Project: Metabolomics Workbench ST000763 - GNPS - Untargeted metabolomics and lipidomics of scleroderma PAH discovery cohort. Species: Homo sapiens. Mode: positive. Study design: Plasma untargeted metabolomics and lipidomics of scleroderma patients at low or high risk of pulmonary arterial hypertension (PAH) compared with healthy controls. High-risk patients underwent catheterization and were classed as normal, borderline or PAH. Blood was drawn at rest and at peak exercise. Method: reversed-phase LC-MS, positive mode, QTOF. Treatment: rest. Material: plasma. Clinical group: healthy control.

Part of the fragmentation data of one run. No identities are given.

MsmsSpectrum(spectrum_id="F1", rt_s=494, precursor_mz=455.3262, peaks=[(455.3264, 34), (434.8341, 7), (434.8110, 66), (425.8069, 100), (414.2620, 17), (302.6978, 6), (264.2668, 10), (255.0128, 4), (236.9945, 25), (192.9736, 6)])

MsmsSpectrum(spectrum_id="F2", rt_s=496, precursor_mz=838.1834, peaks=[(838.1776, 22), (779.6075, 25), (778.6043, 100), (655.6152, 12), (654.6125, 69)])

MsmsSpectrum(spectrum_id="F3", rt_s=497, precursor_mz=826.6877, peaks=[(815.6986, 100), (778.6015, 27), (654.6140, 11), (184.0722, 30)])

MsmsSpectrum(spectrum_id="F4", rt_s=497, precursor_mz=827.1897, peaks=[(827.1850, 55), (816.7006, 100), (815.6979, 95), (779.6119, 17), (778.6059, 26), (655.6165, 6), (654.6076, 9), (184.0723, 34)])

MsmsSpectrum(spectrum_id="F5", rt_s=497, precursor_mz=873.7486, peaks=[(873.7515, 17), (815.6974, 100), (184.0730, 16)])

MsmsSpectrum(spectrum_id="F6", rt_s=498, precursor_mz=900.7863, peaks=[(900.7876, 100), (842.7192, 4), (842.6595, 16), (841.6055, 59), (840.6769, 5), (813.6947, 14), (795.6855, 16), (717.6111, 9), (633.6343, 8), (184.0724, 10)])

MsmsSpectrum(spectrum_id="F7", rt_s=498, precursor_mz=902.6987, peaks=[(902.6950, 100), (844.6700, 1), (843.6093, 1), (815.6983, 16), (184.0726, 11)])

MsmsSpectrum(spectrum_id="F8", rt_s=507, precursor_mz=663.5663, peaks=[(663.5645, 100), (645.5759, 10), (607.3839, 34), (551.3318, 17), (495.2635, 30), (439.2029, 7), (383.1453, 9), (369.3511, 82), (295.2270, 24), (277.2226, 7)])

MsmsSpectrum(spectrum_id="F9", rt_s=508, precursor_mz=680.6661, peaks=[(680.6635, 100), (663.5447, 1), (663.4494, 17), (607.3817, 4), (604.6062, 4), (551.3283, 3), (495.2651, 3), (383.3201, 1), (369.3496, 2), (59.0627, 12)])

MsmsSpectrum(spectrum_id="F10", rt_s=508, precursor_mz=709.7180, peaks=[(622.6153, 33), (610.6385, 7), (604.5981, 100), (594.5836, 6), (586.5852, 11), (574.5852, 9), (264.2673, 7), (236.2353, 24), (88.1127, 65), (59.0624, 6)])

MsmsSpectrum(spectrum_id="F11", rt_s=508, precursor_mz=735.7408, peaks=[(648.6274, 40), (636.6286, 10), (630.6167, 100), (618.6208, 13), (612.6071, 9), (339.2892, 9), (282.2770, 8), (264.2697, 9), (262.2529, 16), (88.1125, 60)])

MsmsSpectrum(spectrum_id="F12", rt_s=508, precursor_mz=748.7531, peaks=[(649.6297, 34), (648.6237, 5), (631.6187, 100), (630.6166, 16), (613.6091, 7), (263.2557, 6), (262.2534, 12)])

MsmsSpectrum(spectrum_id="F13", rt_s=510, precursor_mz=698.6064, peaks=[(698.6073, 71), (680.6577, 6), (663.5637, 12), (369.3508, 100), (295.2239, 6)])

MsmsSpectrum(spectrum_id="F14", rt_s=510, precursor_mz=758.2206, peaks=[(758.2181, 100), (503.1049, 10), (429.0871, 9), (415.0327, 3), (355.0713, 4), (341.0208, 7), (281.0511, 13), (221.0841, 2), (184.0720, 9), (147.0637, 2)])

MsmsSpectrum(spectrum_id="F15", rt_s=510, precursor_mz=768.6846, peaks=[(709.5003, 8), (627.5290, 33), (579.5336, 12), (389.2982, 16), (369.3384, 15), (363.2838, 7), (361.2764, 48), (310.3073, 100), (282.2764, 17), (184.0725, 51)])

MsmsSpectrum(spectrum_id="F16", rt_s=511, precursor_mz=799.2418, peaks=[(799.2513, 100), (784.5815, 9), (782.5824, 4), (760.5719, 10), (670.6223, 8), (184.0782, 3), (59.0710, 3), (59.0618, 3)])

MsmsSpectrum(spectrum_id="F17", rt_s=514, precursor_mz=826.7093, peaks=[(815.7032, 24), (808.6992, 100), (767.6174, 7), (766.6209, 25), (766.5942, 9), (664.6424, 7), (646.6523, 54), (628.6533, 10), (264.2700, 14), (184.0727, 38)])

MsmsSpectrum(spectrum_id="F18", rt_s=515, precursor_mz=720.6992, peaks=[(720.6974, 100), (703.5505, 2), (660.6290, 2), (644.6415, 2), (619.6173, 7), (605.5528, 2), (579.5330, 42), (369.3551, 6), (184.0739, 5), (59.0630, 7)])

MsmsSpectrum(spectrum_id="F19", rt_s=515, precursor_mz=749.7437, peaks=[(749.7473, 72), (691.6360, 6), (662.6382, 5), (650.6389, 100), (644.6332, 15), (632.6266, 57), (631.6242, 5), (184.0736, 5), (88.1126, 7)])

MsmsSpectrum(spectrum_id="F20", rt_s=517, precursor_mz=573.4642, peaks=[(284.2670, 5), (209.0858, 18), (191.0706, 100), (163.0727, 5), (59.0632, 15)])

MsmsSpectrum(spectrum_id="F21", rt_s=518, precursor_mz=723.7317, peaks=[(723.7315, 100), (636.6274, 17), (624.6273, 22), (618.6169, 43), (606.6182, 3), (370.3547, 9), (369.3521, 7), (264.2689, 5), (250.2528, 3), (88.1133, 29)])

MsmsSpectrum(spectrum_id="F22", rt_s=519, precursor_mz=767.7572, peaks=[(767.7618, 57), (668.6516, 100), (650.6442, 24), (309.2944, 7), (308.2998, 11), (184.0742, 5), (132.1384, 27), (88.1136, 27)])

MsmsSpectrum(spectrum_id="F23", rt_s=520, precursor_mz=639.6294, peaks=[(621.6292, 100), (603.6168, 13), (266.2726, 6), (265.2753, 5), (251.2562, 12)])

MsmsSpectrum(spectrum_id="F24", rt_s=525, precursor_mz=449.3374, peaks=[(449.3387, 100), (366.2397, 3), (350.3388, 4), (59.0629, 67)])

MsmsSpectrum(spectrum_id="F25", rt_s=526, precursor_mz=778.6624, peaks=[(778.6569, 100), (761.6282, 7), (760.6540, 3), (743.6187, 68), (731.5801, 4), (725.6050, 10), (713.5717, 3), (473.3291, 22), (461.2888, 4), (221.0475, 14)])

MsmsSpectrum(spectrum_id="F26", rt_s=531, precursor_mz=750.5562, peaks=[(750.5545, 8), (651.6467, 34), (650.6445, 6), (633.6360, 100), (632.6307, 21), (615.6219, 9), (265.2711, 9), (264.2680, 16)])

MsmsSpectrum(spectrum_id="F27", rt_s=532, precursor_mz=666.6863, peaks=[(666.6844, 100), (648.6593, 13), (631.5472, 4), (630.6429, 3), (608.6417, 1), (603.6397, 2), (567.5816, 1), (551.4965, 1), (369.3520, 19), (59.0628, 6)])

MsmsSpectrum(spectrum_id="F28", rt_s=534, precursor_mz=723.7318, peaks=[(723.7297, 100), (663.4517, 3), (650.6396, 16), (632.6350, 47), (614.6268, 4), (608.5706, 5), (370.3551, 3), (264.2674, 9), (88.1132, 3), (74.0986, 11)])

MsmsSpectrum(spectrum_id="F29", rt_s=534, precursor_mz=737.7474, peaks=[(737.7480, 100), (702.5852, 4), (650.6414, 13), (638.6399, 4), (632.6334, 31), (614.6215, 3), (579.5325, 3), (264.2681, 5), (88.1133, 25)])

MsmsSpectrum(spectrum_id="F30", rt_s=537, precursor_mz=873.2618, peaks=[(873.2653, 100), (843.2284, 1), (843.1177, 1), (813.4396, 1), (786.6013, 10), (785.5735, 1), (686.6443, 2), (647.4648, 3), (184.0725, 10), (59.0627, 6)])

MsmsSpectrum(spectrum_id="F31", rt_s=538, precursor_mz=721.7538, peaks=[(721.7539, 100), (658.6490, 3), (634.6492, 26), (622.6494, 45), (604.6373, 7), (580.5410, 8), (370.3554, 4), (282.3139, 3), (88.1133, 27), (59.0632, 6)])

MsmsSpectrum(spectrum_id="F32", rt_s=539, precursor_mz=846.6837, peaks=[(846.6921, 100), (829.6725, 1), (788.6155, 3), (787.5586, 1), (759.5742, 12), (758.5691, 2), (661.6133, 1), (383.3695, 1), (184.0730, 11)])

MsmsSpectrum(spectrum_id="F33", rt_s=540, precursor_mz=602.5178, peaks=[(602.5179, 100), (537.2488, 4), (88.1134, 46), (88.0768, 6)])

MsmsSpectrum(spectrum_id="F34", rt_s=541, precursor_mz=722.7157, peaks=[(722.7128, 100), (704.6893, 1), (646.6414, 3), (623.6511, 4), (622.6439, 1), (607.5673, 3), (579.5300, 1), (425.3706, 1), (369.3512, 1), (59.0629, 10)])

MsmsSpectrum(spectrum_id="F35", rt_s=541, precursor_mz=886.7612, peaks=[(869.7205, 45), (851.7076, 26), (615.4935, 9), (613.4818, 9), (601.5193, 41), (599.5020, 42), (591.4985, 20), (589.4794, 100), (587.4637, 35), (573.4904, 10)])

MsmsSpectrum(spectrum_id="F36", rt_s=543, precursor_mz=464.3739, peaks=[(464.3721, 100), (431.0850, 7), (74.0984, 95)])

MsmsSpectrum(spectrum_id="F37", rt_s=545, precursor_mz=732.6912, peaks=[(732.6981, 100), (730.3565, 1), (697.6019, 1), (645.5895, 1), (547.3315, 1), (435.3852, 1), (370.3537, 2), (369.3554, 1), (184.0733, 7), (88.1133, 12)])

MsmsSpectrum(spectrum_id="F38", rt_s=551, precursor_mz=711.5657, peaks=[(711.5620, 100), (676.6043, 2), (648.5862, 3), (606.5414, 4), (410.3318, 2), (370.3704, 2), (370.3543, 8), (369.3513, 13), (368.3419, 2), (343.2287, 4)])

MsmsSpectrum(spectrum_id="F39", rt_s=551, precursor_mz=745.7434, peaks=[(184.0717, 7), (88.1126, 100), (88.0766, 88)])

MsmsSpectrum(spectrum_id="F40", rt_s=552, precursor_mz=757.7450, peaks=[(757.7405, 100), (697.5876, 8), (337.2421, 3), (100.1131, 60), (83.0869, 4)])

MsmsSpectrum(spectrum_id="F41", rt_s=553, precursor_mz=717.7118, peaks=[(640.6369, 17), (640.6186, 6), (459.2908, 4), (445.1953, 7), (369.3529, 8), (259.2046, 13), (184.0734, 44), (60.0846, 11), (60.0663, 14), (59.0624, 100)])

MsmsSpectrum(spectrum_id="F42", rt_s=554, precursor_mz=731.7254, peaks=[(731.7278, 100), (713.6821, 4), (713.5830, 6), (671.6255, 5), (614.6288, 8), (590.5907, 4), (370.3559, 4), (264.2669, 6), (184.0722, 29), (74.0981, 25)])

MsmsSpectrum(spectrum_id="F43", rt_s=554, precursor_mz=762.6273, peaks=[(762.6241, 100), (680.6191, 13), (601.5151, 5), (573.4923, 4), (547.4749, 4), (517.4236, 4), (491.4079, 3), (465.3927, 10), (463.3797, 5), (184.0730, 9)])

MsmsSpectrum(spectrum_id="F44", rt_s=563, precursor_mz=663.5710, peaks=[(663.5632, 70), (607.3875, 5), (551.3262, 7), (495.2671, 5), (369.3510, 100), (295.2261, 28), (277.2157, 13)])

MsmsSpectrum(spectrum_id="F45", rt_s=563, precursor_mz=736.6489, peaks=[(736.6530, 100), (719.6235, 8), (719.5735, 12), (718.5970, 5), (701.5701, 62), (683.5714, 5), (683.5424, 7), (431.2791, 24), (179.0007, 14), (74.0985, 6)])

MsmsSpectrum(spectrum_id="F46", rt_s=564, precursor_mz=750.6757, peaks=[(750.6652, 100), (715.5912, 1), (651.6908, 1), (577.5184, 1), (549.4873, 5), (493.4148, 1), (477.3901, 1), (451.3695, 1), (369.3540, 1), (88.1135, 14)])

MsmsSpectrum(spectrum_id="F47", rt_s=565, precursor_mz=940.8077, peaks=[(923.7632, 21), (905.7543, 100), (641.5119, 11), (625.5131, 9), (623.5074, 16), (621.4819, 9), (603.5339, 45), (601.5202, 8), (577.5152, 10), (285.2190, 9)])

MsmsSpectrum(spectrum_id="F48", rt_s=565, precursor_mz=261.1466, peaks=[(219.1202, 10), (201.1183, 9), (201.0643, 21), (160.0351, 35), (160.0010, 23), (159.0320, 29), (141.0013, 21), (140.0032, 21), (99.9803, 27), (98.9767, 100)])

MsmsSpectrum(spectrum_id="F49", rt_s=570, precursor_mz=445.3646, peaks=[(445.3684, 100), (428.2825, 4), (427.3663, 13), (403.3609, 4), (307.3002, 11), (289.2859, 11), (165.0942, 6), (163.1448, 5), (139.0752, 10), (109.0963, 5)])

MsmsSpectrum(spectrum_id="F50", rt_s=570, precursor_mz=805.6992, peaks=[(805.6988, 100), (746.4883, 9), (745.5143, 3), (745.4656, 3), (706.7099, 5), (688.6831, 7), (622.4884, 7), (414.2739, 2), (184.0692, 2), (59.0635, 5)])

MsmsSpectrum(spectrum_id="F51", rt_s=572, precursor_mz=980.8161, peaks=[(963.7257, 100), (655.4898, 12), (291.2327, 7)])

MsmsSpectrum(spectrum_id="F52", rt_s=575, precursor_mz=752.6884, peaks=[(577.5149, 97), (563.5009, 49), (535.4643, 34), (507.4420, 63), (493.4257, 74), (481.4218, 33), (479.4078, 100), (453.3901, 92), (361.2690, 37), (88.1136, 72)])

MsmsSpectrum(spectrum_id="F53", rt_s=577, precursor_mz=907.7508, peaks=[(907.7438, 100), (890.7046, 1), (847.6030, 1), (822.6631, 10), (623.4977, 1), (605.5478, 1), (184.0737, 1), (59.0635, 3)])

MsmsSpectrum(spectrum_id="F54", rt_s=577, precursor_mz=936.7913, peaks=[(919.7394, 35), (627.5302, 12), (625.5148, 100), (623.4981, 23), (615.5033, 8), (613.4906, 4), (601.5197, 33), (88.1122, 9), (88.0771, 4)])

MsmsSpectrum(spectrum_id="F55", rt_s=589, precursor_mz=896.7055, peaks=[(879.7319, 100), (861.7147, 11), (603.5223, 10), (602.5209, 6), (601.5076, 73), (600.5043, 67), (599.4941, 100), (598.4885, 67), (597.4828, 31), (596.4711, 9)])

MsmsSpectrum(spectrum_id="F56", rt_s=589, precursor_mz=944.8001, peaks=[(927.7392, 37), (649.5117, 12), (647.5004, 52), (625.5168, 11), (623.5005, 37), (621.4849, 5), (599.5005, 100), (597.4847, 23), (337.2726, 9), (311.2343, 5)])

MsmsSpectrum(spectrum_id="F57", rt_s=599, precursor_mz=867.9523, peaks=[(612.8717, 57), (611.8840, 35), (594.4930, 48), (580.5239, 89), (579.5290, 73), (579.5081, 45), (578.5063, 45), (565.7981, 30), (563.7937, 100), (88.1117, 90)])

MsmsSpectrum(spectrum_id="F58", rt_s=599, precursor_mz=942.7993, peaks=[(925.7633, 7), (901.7225, 19), (876.7062, 8), (631.5536, 10), (630.5561, 7), (629.5412, 5), (102.1299, 14), (89.1171, 18), (88.1138, 100), (88.0767, 12)])

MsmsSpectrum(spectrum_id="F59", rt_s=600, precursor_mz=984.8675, peaks=[(926.7235, 18), (902.7228, 100)])

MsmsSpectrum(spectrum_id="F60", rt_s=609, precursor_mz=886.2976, peaks=[(886.2955, 100), (868.8320, 3), (868.7532, 3), (867.8316, 18), (614.8929, 3), (613.8892, 30), (582.8366, 7), (581.8322, 60), (564.5022, 9), (563.5020, 4)])
